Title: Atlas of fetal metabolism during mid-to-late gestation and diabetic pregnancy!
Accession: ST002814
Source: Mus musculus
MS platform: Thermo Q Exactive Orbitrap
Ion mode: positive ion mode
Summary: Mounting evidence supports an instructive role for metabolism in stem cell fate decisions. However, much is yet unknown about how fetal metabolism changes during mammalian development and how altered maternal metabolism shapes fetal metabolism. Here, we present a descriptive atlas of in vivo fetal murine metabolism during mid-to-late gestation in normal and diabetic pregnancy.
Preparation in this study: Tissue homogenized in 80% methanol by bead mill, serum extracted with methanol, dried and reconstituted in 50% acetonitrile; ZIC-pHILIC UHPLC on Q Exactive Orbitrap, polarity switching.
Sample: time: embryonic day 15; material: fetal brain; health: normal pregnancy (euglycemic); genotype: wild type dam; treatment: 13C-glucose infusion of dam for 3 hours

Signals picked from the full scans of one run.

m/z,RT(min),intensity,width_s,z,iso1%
200.128,4.23,2.7e4,48,-,-
298.166,4.23,2.4e4,16,-,-
271.139,4.23,2.0e4,22,-,-
257.084,4.23,1.8e4,16,-,-
194.048,4.23,1.7e4,16,-,-
250.104,4.28,5.8e4,19,-,-
137.050,4.28,5.1e4,13,-,-
231.107,4.28,4.9e4,32,-,-
254.140,4.28,4.7e4,19,-,-
255.134,4.28,3.3e4,29,-,-
208.098,4.28,2.9e4,16,-,-
101.060,4.28,2.7e4,19,-,-
362.120,4.28,2.6e4,23,-,-
384.175,4.28,1.9e4,19,-,-
215.102,4.28,1.7e4,111,-,-
356.153,4.28,1.5e4,13,-,-
231.143,4.28,1.4e4,19,-,-
479.148,4.28,1.4e4,19,-,-
138.043,4.34,1.7e5,19,-,-
212.013,4.34,1.4e5,16,-,-
200.237,4.34,1.3e5,38,1,14
137.003,4.34,1.3e5,13,-,-
148.096,4.34,1.2e5,26,-,-
268.175,4.34,8.9e4,16,-,-
137.064,4.34,6.0e4,50,-,-
154.072,4.34,5.0e4,19,-,-
118.050,4.34,4.9e4,26,-,-
601.333,4.34,4.5e4,35,1,45
144.056,4.34,4.4e4,16,-,-
233.113,4.34,2.9e4,47,-,-
212.134,4.34,2.7e4,79,-,-
128.071,4.34,2.7e4,142,-,-
178.086,4.34,1.9e4,23,-,-
168.087,4.34,1.8e4,23,-,-
293.170,4.34,1.6e4,16,-,-
212.105,4.39,1.0e5,45,-,-
132.094,4.39,9.9e4,38,-,-
212.112,4.39,8.8e4,16,-,-
213.094,4.39,7.8e4,146,-,-
307.150,4.39,7.7e4,35,-,-
273.084,4.39,7.1e4,26,-,-
129.102,4.39,4.6e4,16,-,-
168.076,4.39,4.5e4,32,-,-
350.144,4.39,4.4e4,23,-,-
275.159,4.39,3.6e4,19,-,-
210.079,4.39,3.3e4,44,-,-
258.094,4.39,3.1e4,32,-,-
372.148,4.39,2.6e4,16,-,-
162.022,4.39,1.9e4,29,-,-
310.175,4.39,1.6e4,23,-,-
201.087,4.39,1.4e4,29,-,-
225.123,4.39,1.3e4,63,-,-
192.065,4.45,1.3e5,25,1,10
85.028,4.45,9.8e4,13,-,-
137.040,4.45,7.7e4,26,-,-
173.128,4.45,7.2e4,35,-,-
269.137,4.45,5.4e4,29,-,-
420.178,4.45,5.3e4,25,-,-
137.027,4.45,5.3e4,29,-,-
326.180,4.45,4.8e4,22,-,-
324.128,4.45,4.3e4,54,-,-
161.092,4.45,4.1e4,32,-,-
307.093,4.45,4.0e4,25,-,-
184.060,4.45,3.5e4,23,-,-
232.129,4.45,3.4e4,29,-,-
175.998,4.45,2.7e4,25,-,-
186.087,4.45,2.6e4,41,-,-
298.185,4.45,2.5e4,19,-,-
409.067,4.45,2.3e4,22,-,-
438.196,4.45,2.1e4,16,-,-
735.564,4.45,1.7e4,26,-,-
618.389,4.45,1.6e4,16,-,-
133.099,4.50,1.7e5,41,-,-
350.191,4.50,1.7e5,29,1,35
345.129,4.50,1.3e5,19,1,24
132.095,4.50,1.1e5,41,-,-
165.086,4.50,9.7e4,25,-,-
137.087,4.50,7.9e4,26,-,-
267.133,4.50,7.5e4,38,-,-
132.110,4.50,7.3e4,38,-,-
244.089,4.50,7.0e4,32,-,-
204.138,4.50,6.9e4,32,-,-
145.049,4.50,5.9e4,38,-,-
413.140,4.50,5.0e4,32,-,-
136.075,4.50,4.1e4,22,-,-
144.147,4.50,4.1e4,23,-,-
205.157,4.50,4.0e4,13,-,-
197.113,4.50,3.8e4,16,-,-
416.205,4.50,3.7e4,16,-,-
300.120,4.50,3.2e4,25,-,-
444.269,4.50,3.0e4,41,-,-
285.111,4.50,2.5e4,16,-,-
268.258,4.50,2.5e4,19,-,-
377.117,4.50,2.5e4,16,-,-
387.085,4.50,2.2e4,32,-,-
86.076,4.50,1.9e4,32,-,-
268.188,4.50,1.9e4,22,-,-
247.048,4.50,1.7e4,19,-,-
241.106,4.50,1.6e4,22,-,-
122.081,4.50,1.6e4,95,-,-
241.079,4.55,2.2e5,35,1,27
132.106,4.55,2.2e5,44,-,-
175.001,4.55,1.8e5,32,-,-
231.073,4.55,1.2e5,29,-,-
295.065,4.55,1.2e5,25,-,-
192.159,4.55,1.1e5,13,-,-
198.087,4.55,9.8e4,32,-,-
206.208,4.55,9.5e4,38,-,-
353.201,4.55,5.7e4,29,-,-
197.078,4.55,5.2e4,25,-,-
137.029,4.55,5.2e4,41,-,-
322.160,4.55,4.0e4,32,-,-
176.065,4.55,3.9e4,38,-,-
257.053,4.55,3.6e4,29,-,-
144.148,4.55,3.3e4,32,-,-
144.084,4.55,2.9e4,32,-,-
342.310,4.55,2.2e4,19,-,-
268.094,4.55,1.7e4,19,-,-
204.131,4.61,1.9e5,35,-,-
76.076,4.61,1.9e5,32,-,-
205.121,4.61,1.6e5,28,-,-
130.050,4.61,1.5e5,53,-,-
204.110,4.61,1.3e5,38,-,-
187.107,4.61,1.1e5,31,-,-
206.139,4.61,9.3e4,22,-,-
102.066,4.61,9.2e4,28,-,-
200.176,4.61,9.0e4,22,-,-
122.069,4.61,6.9e4,25,-,-
241.112,4.61,5.7e4,35,-,-
205.093,4.61,5.3e4,22,-,-
190.082,4.61,5.3e4,22,-,-
364.135,4.61,3.9e4,29,-,-
102.091,4.61,3.6e4,25,-,-
100.111,4.61,3.1e4,31,-,-
206.089,4.61,2.2e4,28,-,-
373.163,4.61,1.9e4,19,-,-
217.068,4.66,1.7e5,35,-,-
85.028,4.66,1.4e5,22,-,-
132.112,4.66,1.1e5,29,-,-
132.082,4.66,9.7e4,47,-,-
186.112,4.66,8.4e4,31,-,-
132.114,4.66,6.3e4,25,-,-
206.149,4.66,2.8e4,22,-,-
197.981,4.66,2.5e4,25,-,-
290.268,4.66,2.3e4,19,-,-
152.070,4.66,2.1e4,25,-,-
189.123,4.66,1.5e4,16,-,-
204.135,4.71,1.3e5,35,-,-
132.108,4.71,1.3e5,44,-,-
202.118,4.71,1.1e5,31,-,-
204.106,4.71,8.3e4,28,-,-
514.311,4.71,7.6e4,41,1,31
204.162,4.71,7.3e4,38,-,-
263.196,4.71,4.0e4,32,-,-
121.086,4.71,3.7e4,28,-,-
321.041,4.71,2.7e4,25,-,-
325.178,4.71,2.3e4,41,-,-
366.211,4.71,2.2e4,28,-,-
206.170,4.71,2.1e4,22,-,-
132.121,4.76,2.1e5,13,1,12
320.181,4.76,1.9e5,25,1,14
204.151,4.76,1.7e5,31,-,-
150.051,4.76,1.1e5,28,-,-
132.124,4.76,7.7e4,34,-,-
164.091,4.76,7.2e4,65,-,-
204.145,4.76,7.1e4,25,-,-
193.154,4.76,4.3e4,28,-,-
445.163,4.76,3.8e4,28,-,-
74.097,4.76,2.1e4,139,-,-
325.143,4.76,2.1e4,63,-,-
302.207,4.76,2.1e4,19,-,-
327.166,4.76,2.0e4,37,-,-
150.009,4.81,2.2e5,13,-,-
211.068,4.81,1.9e5,22,-,-
204.197,4.81,1.5e5,28,-,-
338.137,4.81,8.4e4,22,-,-
423.182,4.81,4.9e4,198,-,-
368.148,4.81,4.6e4,13,-,-
172.060,4.81,4.3e4,31,-,-
106.086,4.81,3.4e4,65,-,-
74.024,4.81,1.9e4,28,-,-
86.088,4.81,1.5e4,22,-,-
213.123,4.87,2.3e5,81,1,16
151.058,4.87,1.9e5,28,-,-
291.069,4.87,1.9e5,22,1,17
118.079,4.87,1.3e5,28,-,-
193.094,4.87,1.3e5,72,-,-
132.081,4.87,1.1e5,28,-,-
102.055,4.87,7.1e4,34,-,-
388.189,4.87,7.0e4,31,-,-
235.080,4.87,6.4e4,75,-,-
209.068,4.87,5.8e4,28,-,-
261.120,4.87,5.0e4,63,-,-
172.040,4.87,4.8e4,19,-,-
420.196,4.87,2.6e4,65,-,-
166.053,4.87,2.5e4,18,-,-
203.183,4.87,2.2e4,65,-,-
150.037,4.92,2.3e5,15,-,-
150.052,4.92,1.9e5,21,-,-
235.164,4.92,1.4e5,25,-,-
